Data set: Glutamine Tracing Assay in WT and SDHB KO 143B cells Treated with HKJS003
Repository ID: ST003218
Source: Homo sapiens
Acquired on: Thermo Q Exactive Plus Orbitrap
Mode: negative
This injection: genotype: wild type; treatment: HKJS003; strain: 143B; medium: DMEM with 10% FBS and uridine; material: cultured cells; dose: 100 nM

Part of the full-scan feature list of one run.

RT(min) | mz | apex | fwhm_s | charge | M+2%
4.56 | 188.093 | 1.7e5 | 14 | - | -
4.56 | 177.041 | 1.7e5 | 14 | - | -
4.56 | 255.100 | 1.7e5 | 6 | - | -
4.56 | 218.069 | 1.6e5 | 13 | - | -
4.56 | 227.105 | 1.6e5 | 5 | - | -
4.56 | 229.084 | 1.5e5 | 11 | - | -
4.56 | 197.083 | 1.5e5 | 6 | - | -
4.56 | 170.046 | 1.5e5 | 10 | - | -
4.56 | 232.084 | 1.5e5 | 6 | - | -
4.56 | 251.105 | 1.4e5 | 7 | - | -
4.56 | 223.073 | 1.3e5 | 10 | - | -
4.56 | 230.068 | 1.3e5 | 11 | - | -
4.56 | 108.032 | 1.3e5 | 10 | - | -
4.56 | 215.094 | 1.3e5 | 16 | - | -
4.56 | 224.094 | 1.2e5 | 13 | - | -
4.56 | 172.051 | 1.2e5 | 14 | - | -
4.56 | 227.068 | 1.2e5 | 4 | - | -
4.56 | 460.200 | 1.2e5 | 16 | - | -
4.56 | 189.041 | 1.2e5 | 13 | - | -
4.56 | 212.058 | 1.2e5 | 10 | - | -
4.56 | 282.111 | 1.2e5 | 7 | - | -
4.56 | 269.116 | 1.2e5 | 7 | - | -
4.56 | 167.057 | 1.1e5 | 43 | - | -
4.56 | 144.019 | 1.1e5 | 11 | - | -
4.56 | 244.084 | 1.1e5 | 9 | - | -
4.56 | 257.116 | 1.1e5 | 13 | - | -
4.56 | 238.085 | 1.0e5 | 4 | - | -
4.56 | 264.100 | 1.0e5 | 13 | - | -
4.56 | 217.998 | 9.8e4 | 13 | - | -
4.56 | 154.061 | 9.7e4 | 14 | - | -
4.56 | 280.096 | 9.6e4 | 4 | - | -
4.56 | 266.116 | 9.4e4 | 11 | - | -
4.56 | 226.110 | 9.3e4 | 10 | - | -
4.56 | 93.045 | 9.2e4 | 17 | - | -
4.56 | 309.113 | 9.1e4 | 20 | - | -
4.56 | 168.041 | 8.9e4 | 13 | - | -
4.56 | 187.081 | 8.6e4 | 11 | - | -
4.56 | 267.100 | 8.6e4 | 16 | - | -
4.56 | 222.078 | 8.2e4 | 10 | - | -
4.56 | 241.121 | 8.0e4 | 6 | - | -
4.56 | 95.060 | 7.9e4 | 19 | - | -
4.56 | 246.100 | 7.4e4 | 13 | - | -
4.56 | 249.090 | 7.3e4 | 14 | - | -
4.56 | 271.095 | 7.2e4 | 9 | - | -
4.56 | 231.088 | 7.2e4 | 4 | - | -
4.56 | 257.079 | 7.1e4 | 4 | - | -
4.56 | 270.111 | 7.0e4 | 6 | - | -
4.56 | 285.111 | 6.9e4 | 6 | - | -
4.56 | 151.070 | 6.8e4 | 10 | - | -
4.56 | 254.105 | 6.7e4 | 9 | - | -
4.56 | 281.115 | 6.6e4 | 14 | - | -
4.56 | 221.068 | 6.5e4 | 4 | - | -
4.56 | 250.085 | 6.4e4 | 4 | - | -
4.56 | 253.121 | 6.3e4 | 16 | - | -
4.56 | 112.998 | 6.3e4 | 59 | - | -
4.57 | 516.264 | 7.3e4 | 20 | 1 | -
4.59 | 218.094 | 3.4e5 | 23 | - | -
4.59 | 303.081 | 3.3e5 | 24 | - | -
4.59 | 262.067 | 2.0e5 | 26 | - | -
4.59 | 244.100 | 1.5e5 | 19 | - | -
4.59 | 218.082 | 1.2e5 | 10 | - | -
4.59 | 218.126 | 1.1e5 | 11 | - | -
4.59 | 439.220 | 1.1e5 | 17 | 1 | -
4.59 | 99.044 | 8.5e4 | 13 | - | -
4.59 | 392.069 | 7.8e4 | 26 | - | -
4.59 | 481.179 | 1.0e5 | 17 | 1 | -
4.61 | 228.127 | 1.7e5 | 26 | - | -
4.61 | 489.165 | 6.9e4 | 18 | 1 | -
4.61 | 173.118 | 6.9e4 | 24 | - | -
4.63 | 117.020 | 1.9e5 | 9 | - | -
4.63 | 107.037 | 1.6e5 | 13 | - | -
4.63 | 308.116 | 1.2e5 | 30 | 1 | -
4.63 | 149.054 | 1.1e5 | 17 | - | -
4.63 | 73.016 | 1.0e5 | 13 | - | -
4.63 | 119.035 | 9.8e4 | 13 | - | -
4.63 | 72.992 | 9.5e4 | 19 | - | -
4.63 | 118.004 | 9.2e4 | 7 | - | -
4.63 | 127.014 | 9.0e4 | 17 | - | -
4.63 | 219.088 | 8.6e4 | 7 | - | -
4.63 | 218.207 | 8.6e4 | 16 | - | -
4.63 | 124.014 | 8.5e4 | 11 | - | -
4.63 | 121.003 | 7.9e4 | 6 | - | -
4.63 | 160.070 | 7.9e4 | 6 | - | -
4.63 | 190.036 | 7.2e4 | 19 | - | -
4.63 | 112.003 | 7.0e4 | 10 | - | -
4.63 | 221.111 | 6.6e4 | 11 | - | -
4.66 | 196.072 | 1.1e5 | 17 | - | -
4.66 | 84.950 | 9.7e4 | 16 | - | -
4.66 | 217.073 | 6.8e4 | 10 | - | -
4.66 | 124.039 | 6.8e4 | 24 | - | -
4.66 | 97.028 | 6.3e4 | 10 | - | -
4.68 | 116.927 | 3.9e5 | 14 | - | -
4.74 | 251.079 | 9.7e4 | 16 | - | -
4.75 | 166.017 | 4.1e5 | 17 | - | -
4.78 | 130.050 | 3.5e5 | 23 | - | -
4.78 | 235.073 | 1.1e5 | 19 | - | -
4.80 | 148.006 | 8.6e4 | 17 | - | -
4.83 | 146.045 | 3.2e5 | 16 | - | -
4.83 | 191.075 | 1.2e5 | 13 | - | -
4.83 | 134.894 | 7.9e4 | 20 | - | -
4.83 | 137.966 | 7.6e4 | 36 | - | -
4.83 | 405.165 | 7.1e4 | 10 | 1 | -
4.85 | 133.991 | 3.1e5 | 66 | - | -
4.85 | 425.121 | 1.5e5 | 11 | 1 | -
4.85 | 144.066 | 1.1e5 | 26 | - | -
4.85 | 308.063 | 9.7e4 | 17 | - | -
4.85 | 178.017 | 7.6e4 | 13 | - | -
4.85 | 163.039 | 7.2e4 | 21 | - | -
4.87 | 110.024 | 3.5e5 | 21 | - | -
4.87 | 280.043 | 1.6e5 | 13 | - | -
4.87 | 434.142 | 1.4e5 | 11 | - | -
4.87 | 140.034 | 8.7e4 | 29 | - | -
4.87 | 488.136 | 7.5e4 | 11 | - | -
4.87 | 244.059 | 7.5e4 | 13 | - | -
4.87 | 115.920 | 7.1e4 | 11 | - | -
4.87 | 96.044 | 6.6e4 | 19 | - | -
4.88 | 541.223 | 2.0e5 | 17 | - | -
4.90 | 216.088 | 4.0e5 | 39 | - | -
4.90 | 200.056 | 3.6e5 | 19 | - | -
4.90 | 583.271 | 2.4e5 | 17 | 1 | 6
4.90 | 351.133 | 2.2e5 | 11 | 1 | -
4.90 | 117.020 | 2.2e5 | 7 | - | -
4.90 | 155.035 | 2.1e5 | 7 | - | -
4.90 | 147.030 | 1.8e5 | 9 | - | -
4.90 | 204.064 | 1.6e5 | 19 | - | -
4.90 | 180.066 | 1.6e5 | 10 | - | -
4.90 | 165.068 | 1.4e5 | 14 | - | -
4.90 | 193.072 | 1.4e5 | 9 | - | -
4.90 | 143.035 | 1.4e5 | 9 | - | -
4.90 | 223.073 | 1.3e5 | 4 | - | -
4.90 | 132.039 | 1.3e5 | 7 | - | -
4.90 | 182.047 | 1.3e5 | 13 | - | -
4.90 | 257.116 | 1.1e5 | 4 | - | -
4.90 | 217.073 | 9.8e4 | 6 | - | -
4.90 | 187.073 | 8.7e4 | 7 | - | -
4.90 | 108.032 | 8.4e4 | 9 | - | -
4.90 | 106.048 | 8.4e4 | 16 | - | -
4.90 | 189.041 | 8.2e4 | 7 | - | -
4.90 | 244.084 | 8.1e4 | 9 | - | -
4.90 | 103.998 | 8.1e4 | 36 | - | -
4.90 | 113.023 | 7.9e4 | 44 | - | -
4.90 | 135.038 | 7.8e4 | 9 | - | -
4.90 | 249.089 | 7.6e4 | 6 | - | -
4.90 | 195.067 | 7.4e4 | 6 | - | -
4.90 | 180.077 | 7.1e4 | 9 | - | -
4.90 | 149.082 | 6.9e4 | 6 | - | -
4.90 | 222.078 | 6.9e4 | 7 | - | -
4.90 | 385.071 | 6.7e4 | 11 | - | -
4.90 | 144.019 | 6.4e4 | 6 | - | -
4.90 | 206.068 | 6.2e4 | 6 | - | -
4.90 | 495.118 | 1.2e5 | 12 | 1 | -
4.92 | 76.003 | 3.8e5 | 9 | - | -
4.92 | 487.133 | 3.4e5 | 10 | - | -
4.92 | 265.044 | 3.3e5 | 21 | - | -
4.92 | 100.998 | 1.5e5 | 6 | - | -
4.92 | 289.068 | 1.5e5 | 12 | - | -
4.92 | 76.987 | 1.3e5 | 6 | - | -
4.92 | 227.105 | 9.8e4 | 7 | - | -
4.92 | 79.029 | 9.6e4 | 7 | - | -
4.92 | 170.046 | 9.5e4 | 11 | - | -
4.92 | 97.003 | 9.5e4 | 9 | - | -
4.92 | 72.008 | 9.3e4 | 101 | - | -
4.92 | 119.043 | 8.3e4 | 7 | - | -
4.92 | 326.125 | 7.6e4 | 19 | - | -
4.92 | 106.044 | 7.6e4 | 6 | - | -
4.92 | 93.045 | 7.4e4 | 7 | - | -
4.92 | 73.016 | 6.8e4 | 6 | - | -
4.93 | 569.255 | 4.5e5 | 16 | 1 | 6
4.93 | 281.036 | 4.5e5 | 13 | 1 | 3
4.93 | 430.124 | 2.0e5 | 11 | 1 | -
4.95 | 136.990 | 3.4e5 | 39 | - | -
4.95 | 112.022 | 2.1e5 | 17 | - | -
4.95 | 164.077 | 1.5e5 | 13 | - | -
4.95 | 142.050 | 1.2e5 | 26 | - | -
4.95 | 152.034 | 9.9e4 | 17 | - | -
4.95 | 452.106 | 8.8e4 | 16 | 1 | -
4.95 | 137.986 | 7.8e4 | 37 | - | -
4.95 | 131.070 | 6.9e4 | 27 | - | -
4.97 | 103.039 | 1.7e5 | 63 | - | -
4.97 | 166.075 | 1.1e5 | 13 | - | -
4.97 | 338.037 | 7.6e4 | 20 | - | -
5.02 | 117.020 | 2.4e5 | 6 | - | -
5.02 | 243.100 | 1.7e5 | 7 | - | -
5.02 | 164.065 | 1.2e5 | 6 | - | -
5.02 | 117.045 | 1.0e5 | 7 | - | -
5.02 | 147.055 | 9.8e4 | 9 | - | -
5.02 | 160.070 | 9.3e4 | 6 | - | -
5.02 | 187.073 | 8.3e4 | 6 | - | -
5.02 | 117.928 | 7.5e4 | 34 | - | -
5.02 | 222.078 | 7.3e4 | 7 | - | -
5.04 | 305.037 | 9.9e4 | 16 | - | -
5.04 | 153.091 | 6.3e4 | 14 | - | -
5.06 | 116.927 | 5.1e5 | 24 | - | -
5.06 | 249.049 | 1.1e5 | 18 | - | -
5.09 | 117.019 | 2.2e5 | 4 | - | -
5.09 | 100.998 | 1.0e5 | 9 | - | -
5.09 | 199.133 | 9.3e4 | 149 | - | -
5.09 | 154.061 | 7.7e4 | 16 | - | -
5.11 | 160.061 | 3.5e5 | 20 | - | -
5.11 | 292.140 | 1.3e5 | 20 | - | -
5.16 | 97.028 | 7.2e4 | 17 | - | -
5.16 | 159.102 | 6.3e4 | 10 | - | -
5.18 | 162.959 | 1.7e5 | 17 | - | -
5.21 | 116.927 | 5.0e5 | 12 | - | -
5.21 | 91.039 | 3.3e5 | 17 | - | -
5.21 | 71.013 | 2.6e5 | 20 | - | -
5.21 | 194.905 | 2.5e5 | 129 | - | -
5.21 | 189.057 | 1.5e5 | 12 | - | -
5.21 | 228.932 | 7.3e4 | 14 | - | -
5.21 | 269.979 | 8.5e4 | 12 | - | -
5.23 | 156.056 | 2.8e5 | 6 | - | -
5.23 | 288.986 | 2.5e5 | 13 | - | -
5.23 | 169.051 | 2.4e5 | 6 | - | -
5.23 | 155.035 | 1.7e5 | 7 | - | -
5.23 | 188.093 | 1.7e5 | 6 | - | -
5.23 | 149.035 | 1.3e5 | 6 | - | -
5.23 | 115.029 | 1.3e5 | 11 | - | -
5.23 | 138.019 | 1.3e5 | 42 | - | -
5.23 | 182.046 | 1.2e5 | 13 | - | -
5.23 | 219.089 | 1.1e5 | 17 | - | -
5.23 | 141.030 | 1.0e5 | 10 | - | -
5.23 | 206.046 | 9.2e4 | 13 | - | -
5.23 | 122.966 | 8.2e4 | 17 | - | -
5.23 | 164.065 | 8.1e4 | 7 | - | -
5.23 | 241.121 | 7.8e4 | 9 | - | -
5.23 | 123.030 | 7.2e4 | 6 | - | -
5.23 | 287.990 | 7.1e4 | 13 | - | -
5.23 | 212.057 | 6.7e4 | 9 | - | -
5.26 | 117.020 | 3.0e5 | 6 | - | -
5.26 | 270.976 | 2.9e5 | 13 | - | -
5.26 | 147.030 | 2.3e5 | 7 | - | -
5.26 | 115.020 | 2.1e5 | 16 | - | -
5.26 | 192.997 | 1.7e5 | 16 | - | -
5.26 | 97.003 | 1.6e5 | 6 | - | -
5.26 | 137.046 | 1.5e5 | 6 | - | -
5.26 | 218.068 | 1.3e5 | 6 | - | -
5.26 | 108.032 | 1.1e5 | 6 | - | -
5.26 | 119.035 | 1.1e5 | 7 | - | -
5.26 | 109.003 | 1.1e5 | 6 | - | -
5.26 | 126.019 | 1.1e5 | 16 | - | -
5.26 | 95.060 | 1.0e5 | 19 | - | -
5.26 | 96.044 | 1.0e5 | 10 | - | -
5.26 | 72.992 | 1.0e5 | 26 | - | -
5.26 | 118.004 | 7.5e4 | 6 | - | -
5.26 | 234.100 | 6.8e4 | 9 | - | -
5.26 | 123.067 | 6.7e4 | 10 | - | -
5.26 | 124.059 | 6.5e4 | 9 | - | -
5.26 | 265.121 | 6.3e4 | 11 | - | -
5.28 | 89.050 | 4.3e5 | 14 | - | -
5.28 | 226.083 | 1.5e5 | 19 | - | -
5.28 | 248.582 | 7.6e4 | 4 | - | -
5.29 | 221.012 | 1.2e5 | 10 | - | -
5.30 | 146.045 | 2.9e5 | 16 | - | -
5.33 | 92.033 | 1.1e5 | 6 | - | -
5.33 | 113.060 | 8.7e4 | 59 | - | -
5.33 | 276.044 | 8.1e4 | 13 | - | -
5.33 | 178.902 | 7.9e4 | 11 | - | -
5.33 | 145.086 | 6.8e4 | 10 | - | -
5.33 | 97.110 | 6.4e4 | 9 | - | -
5.35 | 76.003 | 5.2e5 | 6 | - | -
5.35 | 117.020 | 2.9e5 | 7 | - | -
5.35 | 130.081 | 2.2e5 | 7 | - | -
5.35 | 76.987 | 2.0e5 | 6 | - | -
5.35 | 149.054 | 9.9e4 | 13 | - | -
5.35 | 144.019 | 9.6e4 | 7 | - | -
5.35 | 155.045 | 9.5e4 | 33 | - | -
5.35 | 135.038 | 8.6e4 | 6 | - | -
5.35 | 199.098 | 7.6e4 | 10 | - | -
5.35 | 190.050 | 7.4e4 | 7 | - | -
5.35 | 246.063 | 7.2e4 | 4 | - | -
5.35 | 97.028 | 6.4e4 | 9 | - | -
5.35 | 276.101 | 6.3e4 | 4 | - | -
5.38 | 187.073 | 9.2e4 | 10 | - | -
5.38 | 187.081 | 8.8e4 | 7 | - | -
5.38 | 188.077 | 8.1e4 | 14 | - | -
5.38 | 127.075 | 7.3e4 | 17 | - | -
5.40 | 215.064 | 2.2e5 | 17 | - | -
5.40 | 235.953 | 1.7e5 | 20 | - | -
5.40 | 209.949 | 1.1e5 | 9 | - | -
5.40 | 152.001 | 9.1e4 | 17 | - | -
5.40 | 396.146 | 7.6e4 | 20 | - | -
5.40 | 140.034 | 7.1e4 | 10 | - | -
5.40 | 165.074 | 7.1e4 | 7 | - | -
5.40 | 185.111 | 6.6e4 | 7 | - | -
5.40 | 99.044 | 6.4e4 | 10 | - | -
5.42 | 219.077 | 3.1e5 | 20 | - | -
5.42 | 283.164 | 2.3e5 | 14 | - | -
5.42 | 170.079 | 1.6e5 | 13 | - | -
5.42 | 131.070 | 9.2e4 | 47 | - | -
5.42 | 323.157 | 7.5e4 | 10 | - | -
5.45 | 304.053 | 1.0e5 | 19 | - | -
5.47 | 313.931 | 8.9e4 | 20 | - | -
5.47 | 139.975 | 7.4e4 | 60 | - | -
5.47 | 213.149 | 7.1e4 | 16 | - | -
5.52 | 287.090 | 1.2e5 | 22 | - | -
5.52 | 162.959 | 8.7e4 | 10 | - | -
5.52 | 164.115 | 7.6e4 | 14 | - | -
5.54 | 309.072 | 1.1e5 | 15 | - | -
5.54 | 115.029 | 1.1e5 | 9 | - | -
5.57 | 129.031 | 2.0e5 | 6 | - | -
5.57 | 122.071 | 1.7e5 | 26 | - | -
5.57 | 172.051 | 1.5e5 | 16 | - | -
5.57 | 246.076 | 1.5e5 | 14 | - | -
5.57 | 197.083 | 1.0e5 | 23 | - | -
5.59 | 134.071 | 4.2e5 | 14 | - | -
5.59 | 140.045 | 3.1e5 | 11 | - | -
5.59 | 115.014 | 3.0e5 | 13 | - | -
5.59 | 162.078 | 2.7e5 | 16 | - | -
5.59 | 155.035 | 2.6e5 | 13 | - | -
5.59 | 104.024 | 2.5e5 | 13 | - | -
5.59 | 204.089 | 2.3e5 | 23 | - | -
5.59 | 100.998 | 2.1e5 | 7 | - | -
5.59 | 94.040 | 2.0e5 | 11 | - | -
5.59 | 142.040 | 1.9e5 | 24 | - | -
5.59 | 76.987 | 1.9e5 | 13 | - | -
5.59 | 182.046 | 1.8e5 | 16 | - | -
5.59 | 162.030 | 1.8e5 | 16 | - | -
5.59 | 123.030 | 1.8e5 | 11 | - | -
5.59 | 79.029 | 1.7e5 | 17 | - | -
5.59 | 143.035 | 1.7e5 | 24 | - | -
5.59 | 109.003 | 1.7e5 | 7 | - | -
5.59 | 97.003 | 1.7e5 | 17 | - | -
5.59 | 144.019 | 1.7e5 | 11 | - | -
5.59 | 132.039 | 1.5e5 | 14 | - | -
5.59 | 149.035 | 1.5e5 | 21 | - | -
5.59 | 201.089 | 1.3e5 | 14 | - | -
5.59 | 119.035 | 1.3e5 | 6 | - | -
5.59 | 217.073 | 1.2e5 | 16 | - | -
5.59 | 106.036 | 1.2e5 | 16 | - | -
5.59 | 149.082 | 1.2e5 | 13 | - | -
5.59 | 139.014 | 1.1e5 | 17 | - | -
5.59 | 180.041 | 1.1e5 | 7 | - | -
5.59 | 124.014 | 1.1e5 | 7 | - | -
5.59 | 93.045 | 1.0e5 | 19 | - | -
5.59 | 197.057 | 1.0e5 | 20 | - | -
5.59 | 186.067 | 9.1e4 | 20 | - | -
5.59 | 206.083 | 8.7e4 | 10 | - | -
5.59 | 226.098 | 8.2e4 | 17 | - | -
5.59 | 126.055 | 8.2e4 | 44 | - | -
5.59 | 223.096 | 7.9e4 | 16 | 1 | -
5.59 | 125.071 | 7.5e4 | 11 | - | -
5.59 | 173.065 | 7.0e4 | 6 | - | -
5.59 | 199.098 | 6.8e4 | 9 | - | -
5.61 | 135.055 | 3.1e5 | 17 | - | -
5.61 | 223.090 | 2.7e5 | 17 | - | -
5.61 | 110.043 | 2.7e5 | 17 | - | -
5.61 | 217.083 | 2.4e5 | 19 | - | -
5.61 | 291.088 | 2.0e5 | 12 | - | -
5.61 | 108.032 | 1.3e5 | 19 | - | -
5.61 | 213.012 | 1.3e5 | 19 | - | -
5.61 | 196.023 | 1.3e5 | 16 | - | -
5.61 | 180.077 | 1.3e5 | 17 | - | -
5.61 | 160.070 | 1.0e5 | 23 | - | -
5.61 | 287.126 | 9.9e4 | 15 | - | -
5.61 | 220.084 | 9.8e4 | 10 | - | -
5.61 | 137.054 | 9.2e4 | 7 | - | -
5.61 | 187.081 | 9.0e4 | 14 | - | -
5.61 | 381.133 | 8.7e4 | 13 | - | -
5.61 | 131.060 | 8.7e4 | 10 | - | -
5.61 | 123.067 | 8.0e4 | 14 | - | -
5.61 | 190.081 | 7.5e4 | 10 | - | -
5.61 | 215.057 | 7.0e4 | 14 | - | -
5.61 | 261.995 | 6.4e4 | 9 | - | -
5.64 | 200.094 | 3.1e5 | 17 | - | -
5.64 | 135.067 | 3.0e5 | 14 | - | -
5.64 | 200.057 | 3.0e5 | 14 | - | -
5.64 | 174.078 | 3.0e5 | 14 | - | -
5.64 | 219.026 | 2.6e5 | 20 | - | -
5.64 | 230.105 | 2.1e5 | 19 | - | -
5.64 | 205.073 | 2.1e5 | 14 | - | -
5.64 | 285.074 | 1.7e5 | 10 | - | -
5.64 | 172.070 | 1.7e5 | 20 | - | -
5.64 | 167.057 | 1.6e5 | 31 | - | -
5.64 | 130.093 | 1.5e5 | 9 | - | -
5.64 | 266.090 | 1.4e5 | 15 | - | -
5.64 | 190.062 | 1.3e5 | 13 | - | -
5.64 | 121.059 | 1.2e5 | 11 | - | -
5.64 | 147.055 | 1.1e5 | 16 | - | -
5.64 | 257.116 | 1.1e5 | 16 | - | -
5.64 | 135.038 | 1.1e5 | 14 | - | -
5.64 | 219.088 | 1.1e5 | 11 | - | -
5.64 | 119.043 | 1.0e5 | 9 | - | -
5.64 | 231.100 | 1.0e5 | 9 | - | -
5.64 | 187.098 | 1.0e5 | 27 | - | -
5.64 | 182.056 | 9.2e4 | 6 | - | -
5.64 | 268.096 | 8.4e4 | 6 | - | -
5.64 | 189.089 | 8.2e4 | 14 | - | -
5.64 | 170.072 | 8.0e4 | 14 | - | -
5.64 | 124.039 | 7.8e4 | 6 | - | -
5.64 | 149.071 | 7.5e4 | 9 | - | -
5.64 | 192.089 | 7.2e4 | 9 | - | -
5.64 | 179.093 | 7.0e4 | 6 | - | -
5.66 | 156.030 | 4.3e5 | 17 | - | -
5.66 | 117.020 | 3.1e5 | 17 | - | -
5.66 | 176.056 | 3.1e5 | 19 | - | -
5.66 | 147.030 | 2.4e5 | 17 | - | -
5.66 | 225.097 | 2.3e5 | 16 | - | -
5.66 | 193.072 | 2.1e5 | 13 | - | -
5.66 | 199.062 | 2.1e5 | 11 | - | -
5.66 | 158.035 | 1.9e5 | 14 | - | -
